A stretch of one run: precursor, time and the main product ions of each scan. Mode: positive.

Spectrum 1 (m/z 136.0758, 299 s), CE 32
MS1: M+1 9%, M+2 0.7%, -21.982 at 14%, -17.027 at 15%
Product m/z | 91.0544 | 136.0796 | 119.0495 | 118.0657 | 109.0654 | 120.0535
int | 100.0 | 89.3 | 74.7 | 6.0 | 5.6 | 4.4

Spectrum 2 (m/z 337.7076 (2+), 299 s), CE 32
Product m/z | 203.1029 | 74.0601 | 444.3178 | 231.0977 | 147.1131 | 72.0808 | 246.1814 | 84.0446 | 171.1494 | 129.1024
int | 100.0 | 74.9 | 69.7 | 68.7 | 64.5 | 63.2 | 59.9 | 41.0 | 38.9 | 36.6

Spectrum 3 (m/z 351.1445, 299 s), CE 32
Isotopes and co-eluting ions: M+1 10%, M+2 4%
Product m/z | 351.1445 | 333.1352
int | 100.0 | 3.9

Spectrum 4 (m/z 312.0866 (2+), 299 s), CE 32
Product m/z | 136.0759 | 247.1081 | 182.0812 | 349.0722 | 293.1135 | 331.0600 | 165.0536 | 238.0397 | 225.0185 | 84.0446
int | 100.0 | 84.8 | 84.4 | 76.3 | 71.6 | 67.4 | 35.2 | 31.0 | 27.1 | 21.2

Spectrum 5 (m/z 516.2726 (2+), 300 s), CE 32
Product m/z | 203.1028 | 231.0977 | 129.1024 | 360.1404 | 460.2515 | 226.1189 | 140.0707 | 243.1410 | 559.3210 | 147.0768
int | 100.0 | 92.6 | 59.9 | 38.2 | 32.8 | 31.0 | 30.3 | 24.1 | 23.5 | 22.0

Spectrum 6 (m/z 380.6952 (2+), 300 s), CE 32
Product m/z | 72.0810 | 129.1029 | 349.0739 | 130.0658 | 70.0288 | 84.0810 | 226.1185 | 240.1338 | 331.0641 | 239.1505
int | 100.0 | 74.5 | 40.1 | 25.2 | 24.5 | 23.5 | 23.5 | 21.0 | 20.4 | 19.2

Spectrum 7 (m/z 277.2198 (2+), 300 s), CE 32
Product m/z | 128.1129 | 84.0808 | 119.5992 | 112.1121 | 129.1385 | 218.8681 | 268.2149 | 98.0963 | 72.0446 | 259.2102
int | 100.0 | 82.9 | 59.0 | 50.6 | 47.9 | 42.9 | 39.3 | 39.2 | 37.5 | 35.2

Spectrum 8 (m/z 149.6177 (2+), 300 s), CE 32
Product m/z | 84.9601 | 89.0737 | 103.0888 | 94.0650 | 121.0287 | 105.9352 | 82.0657 | 112.1127 | 106.9918 | 71.9288
int | 100.0 | 91.7 | 74.4 | 47.4 | 44.4 | 44.2 | 36.8 | 29.5 | 27.0 | 23.2

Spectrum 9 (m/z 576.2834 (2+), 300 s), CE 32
Product m/z | 110.0716 | 129.1024 | 84.0445 | 84.0810 | 86.0966 | 201.1236 | 101.0712 | 130.0490 | 553.7794 | 147.0766
int | 100.0 | 68.6 | 61.7 | 54.2 | 40.3 | 21.8 | 20.3 | 18.0 | 15.0 | 14.4

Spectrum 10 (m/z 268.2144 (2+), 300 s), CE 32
Product m/z | 182.0811 | 128.1127 | 112.1125 | 84.0807 | 119.5993 | 209.0781 | 72.0446 | 268.2139 | 223.1073 | 259.2094
int | 100.0 | 88.4 | 69.5 | 65.1 | 53.5 | 46.4 | 38.0 | 36.3 | 35.4 | 35.2

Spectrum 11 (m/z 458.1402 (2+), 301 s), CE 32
Product m/z | 84.0808 | 110.0716 | 86.0965 | 72.0809 | 129.1023 | 229.1554 | 136.0755 | 70.0655 | 223.1078 | 670.3397
int | 100.0 | 88.3 | 54.0 | 51.9 | 49.7 | 37.4 | 34.9 | 34.4 | 30.3 | 30.3

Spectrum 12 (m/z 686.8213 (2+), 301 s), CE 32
Product m/z | 686.8277 | 110.0715 | 129.1025 | 138.0561 | 186.1234 | 678.2982 | 101.0706 | 501.2347 | 157.0993 | 147.0744
int | 100.0 | 87.2 | 77.8 | 18.3 | 17.7 | 17.0 | 16.5 | 14.9 | 14.8 | 14.7

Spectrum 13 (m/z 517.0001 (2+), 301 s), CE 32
Product m/z | 203.1029 | 231.0977 | 129.1024 | 159.1129 | 360.1417 | 86.0967 | 187.1442 | 72.0810 | 226.1193 | 84.0809
int | 100.0 | 94.8 | 88.0 | 64.1 | 41.3 | 40.8 | 37.0 | 36.4 | 35.7 | 33.1

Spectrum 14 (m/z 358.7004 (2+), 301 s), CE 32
Product m/z | 72.0809 | 171.1495 | 110.0717 | 518.2556 | 403.2323 | 70.0291 | 84.0809 | 130.0663 | 274.1891 | 199.1453
int | 100.0 | 46.1 | 43.8 | 35.9 | 28.4 | 15.3 | 14.2 | 11.9 | 10.6 | 10.4

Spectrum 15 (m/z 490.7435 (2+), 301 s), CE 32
Product m/z | 490.7432 | 409.2126 | 86.0967 | 110.0710 | 84.0444 | 129.1021 | 400.2106 | 70.0651 | 136.0760 | 482.2347
int | 100.0 | 31.7 | 20.7 | 17.1 | 16.5 | 16.4 | 15.5 | 12.8 | 10.9 | 9.6

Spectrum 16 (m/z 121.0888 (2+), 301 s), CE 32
Product m/z | 121.0888 | 84.9599 | 111.0235 | 88.9526 | 97.0078 | 94.0648 | 107.0732 | 104.9483 | 93.0704 | 106.9639
int | 100.0 | 61.5 | 51.3 | 23.8 | 23.3 | 22.2 | 20.0 | 17.2 | 15.5 | 15.0

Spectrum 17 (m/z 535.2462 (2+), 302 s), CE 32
Product m/z | 86.0966 | 110.0716 | 84.0446 | 84.0809 | 185.1651 | 129.1021 | 101.0707 | 102.0549 | 136.0759 | 130.0497
int | 100.0 | 99.2 | 56.8 | 56.2 | 45.1 | 43.8 | 28.5 | 27.6 | 27.5 | 26.1

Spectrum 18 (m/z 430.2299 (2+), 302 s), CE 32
Product m/z | 110.0717 | 72.0807 | 86.0964 | 171.1486 | 129.1027 | 84.0810 | 70.0653 | 201.1238 | 84.0443 | 661.3206
int | 100.0 | 82.8 | 44.7 | 40.3 | 39.9 | 39.4 | 36.1 | 25.3 | 22.1 | 18.7

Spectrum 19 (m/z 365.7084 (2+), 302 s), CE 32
Product m/z | 72.0809 | 171.1494 | 532.2733 | 403.2296 | 199.1444 | 70.0652 | 631.3449 | 201.1234 | 287.1361 | 533.2742
int | 100.0 | 56.3 | 39.9 | 20.3 | 16.3 | 10.7 | 9.4 | 9.2 | 8.1 | 7.7

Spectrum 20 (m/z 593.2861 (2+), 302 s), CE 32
Product m/z | 593.2875 | 110.0715 | 86.0966 | 84.0446 | 129.1023 | 84.0809 | 201.1235 | 536.7422 | 479.2313 | 421.7177
int | 100.0 | 60.2 | 30.5 | 23.3 | 15.7 | 15.2 | 14.6 | 14.3 | 13.7 | 11.9

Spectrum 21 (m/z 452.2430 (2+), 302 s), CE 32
Product m/z | 203.1027 | 231.0976 | 129.1024 | 74.0601 | 673.3880 | 140.0707 | 332.1935 | 261.1556 | 84.0445 | 168.0656
int | 100.0 | 70.7 | 46.5 | 36.7 | 33.9 | 33.6 | 30.5 | 21.7 | 21.2 | 20.2

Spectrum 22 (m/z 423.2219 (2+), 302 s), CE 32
Product m/z | 72.0809 | 171.1492 | 647.2999 | 532.2729 | 199.1441 | 187.1079 | 648.3008 | 239.1505 | 746.3683 | 70.0653
int | 100.0 | 66.4 | 33.9 | 22.0 | 19.8 | 10.9 | 8.2 | 5.8 | 4.7 | 4.3

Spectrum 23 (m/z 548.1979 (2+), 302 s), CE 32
Product m/z | 110.0715 | 428.1583 | 629.2163 | 227.1029 | 173.0920 | 199.1079 | 84.0442 | 428.6605 | 129.1017 | 86.0965
int | 100.0 | 86.6 | 66.4 | 60.8 | 49.5 | 41.8 | 27.1 | 25.3 | 22.9 | 22.5

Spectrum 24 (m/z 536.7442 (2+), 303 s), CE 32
Product m/z | 536.7457 | 110.0716 | 86.0966 | 84.0810 | 129.1022 | 421.7181 | 528.2365 | 253.0941 | 590.3404 | 527.7398
int | 100.0 | 65.2 | 21.7 | 17.7 | 17.5 | 17.2 | 12.9 | 11.7 | 10.8 | 10.7

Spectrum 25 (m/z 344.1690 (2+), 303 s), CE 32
Product m/z | 433.2047 | 98.0967 | 344.1661 | 227.1399 | 209.1285 | 84.0444 | 102.0553 | 110.0595 | 128.0708 | 70.0652
int | 100.0 | 83.1 | 76.9 | 72.3 | 66.8 | 63.1 | 56.0 | 47.4 | 34.4 | 32.6

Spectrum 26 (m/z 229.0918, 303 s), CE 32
Product m/z | 116.0707 | 86.0965 | 70.0652
int | 100.0 | 46.2 | 7.5

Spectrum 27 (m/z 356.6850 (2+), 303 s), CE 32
Product m/z | 156.0771 | 70.0653 | 84.0809 | 129.1021 | 110.0718 | 86.0964 | 133.0611 | 88.0392 | 442.2673 | 84.0448
int | 100.0 | 96.8 | 84.8 | 66.6 | 56.2 | 49.9 | 41.4 | 39.9 | 31.6 | 25.2

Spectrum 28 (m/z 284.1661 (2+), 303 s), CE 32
Product m/z | 155.0872 | 152.0325 | 266.1208 | 154.0840 | 153.0361 | 286.0120 | 110.0723 | 86.0966 | 302.0598 | 156.0777
int | 100.0 | 96.4 | 80.4 | 79.5 | 74.3 | 55.5 | 44.0 | 42.4 | 37.0 | 27.9

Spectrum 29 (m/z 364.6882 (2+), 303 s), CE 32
Product m/z | 70.0653 | 500.2204 | 229.1549 | 87.0553 | 88.0394 | 483.1949 | 386.1772 | 501.2155 | 466.1687 | 86.0965
int | 100.0 | 24.5 | 20.2 | 16.9 | 12.3 | 9.5 | 8.9 | 6.5 | 6.5 | 5.5

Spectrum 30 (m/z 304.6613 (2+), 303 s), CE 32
Product m/z | 176.0659 | 174.0134 | 218.8693 | 304.6608 | 110.0719 | 302.7908 | 220.8842 | 72.0808 | 260.0886 | 202.8741
int | 100.0 | 49.2 | 33.4 | 18.3 | 18.0 | 17.5 | 17.3 | 15.8 | 15.3 | 14.6

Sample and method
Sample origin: Homo sapiens
Mass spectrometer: Thermo Q Exactive HF-X Orbitrap
This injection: clinical group: low semen quality; material: seminal plasma; birth outcome: Live birth; chromatography: Reversed phase; Acquity UPLC HSS T3 C18 (100 x 2.1mm, 1.8um); seminal quality: LSQ
Study: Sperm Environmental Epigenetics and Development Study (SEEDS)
